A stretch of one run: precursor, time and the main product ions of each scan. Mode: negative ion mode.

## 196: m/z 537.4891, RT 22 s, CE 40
major (above 25% of base peak): m/z 201.072,202.079,203.087,537.487
moderate (5-25%): m/z 202.055,475.487,519.476
minor (below 5%): m/z 56.071,61.988,202.978

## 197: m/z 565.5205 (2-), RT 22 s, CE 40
major (above 25% of base peak): m/z 201.072,202.079,203.087,565.524
moderate (5-25%): m/z 547.511
minor (below 5%): m/z 61.988,69.393,69.398,396.146

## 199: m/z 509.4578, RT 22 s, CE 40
major (above 25% of base peak): m/z 201.071,202.079,203.087,509.458
moderate (5-25%): m/z 61.988,202.055,447.456,491.446
minor (below 5%): m/z 284.976,465.456

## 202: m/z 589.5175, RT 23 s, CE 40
major (above 25% of base peak): m/z 202.079,203.087,283.264,589.518
moderate (5-25%): m/z 201.072
minor (below 5%): m/z 61.988

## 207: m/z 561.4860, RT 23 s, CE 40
major (above 25% of base peak): m/z 202.079,203.087,255.233,283.264,561.486
moderate (5-25%): m/z 201.072

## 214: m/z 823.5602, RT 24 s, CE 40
major (above 25% of base peak): m/z 201.071,202.079,203.087
moderate (5-25%): m/z 61.988,255.233,279.234,303.233,766.536
minor (below 5%): m/z 78.959,87.912

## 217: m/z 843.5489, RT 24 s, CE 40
major (above 25% of base peak): m/z 61.988,201.071,202.079,203.087,279.232
moderate (5-25%): m/z 59.014,280.236,281.249,305.249,769.557

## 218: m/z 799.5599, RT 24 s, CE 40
major (above 25% of base peak): m/z 201.072,202.079,203.087
moderate (5-25%): m/z 255.234,279.232,742.531
minor (below 5%): m/z 202.978,219.081

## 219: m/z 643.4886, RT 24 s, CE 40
major (above 25% of base peak): m/z 201.072,202.079,203.087
moderate (5-25%): m/z 255.233,283.265,337.237,561.487
minor (below 5%): m/z 61.989,365.270,384.274

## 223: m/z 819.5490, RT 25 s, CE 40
major (above 25% of base peak): m/z 61.988,202.079,203.087,281.249,282.252,745.558
moderate (5-25%): m/z 59.014,201.072,255.233,256.237

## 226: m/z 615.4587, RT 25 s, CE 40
major (above 25% of base peak): m/z 201.072,202.079,203.087,255.233
moderate (5-25%): m/z 61.989,78.960,337.236,533.453
minor (below 5%): m/z 59.014

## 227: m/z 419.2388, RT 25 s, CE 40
major (above 25% of base peak): m/z 59.014,201.072,202.079,203.087,255.233,337.236
moderate (5-25%): m/z 141.017
minor (below 5%): m/z 373.228

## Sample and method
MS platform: Thermo Orbitrap Exploris 120
This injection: run type: pooled QC; method: QC scan range m/z 390-1050; material: Colon; chromatography: HILIC; Atlantis Premier BEH Z-HILIC Column (2.1 × 100 mm, 1.7 μm)
Study: Untargeted metabolomics of the colon tissues from TIGARf/f mice and TIGARf/fVil1-Cre mice
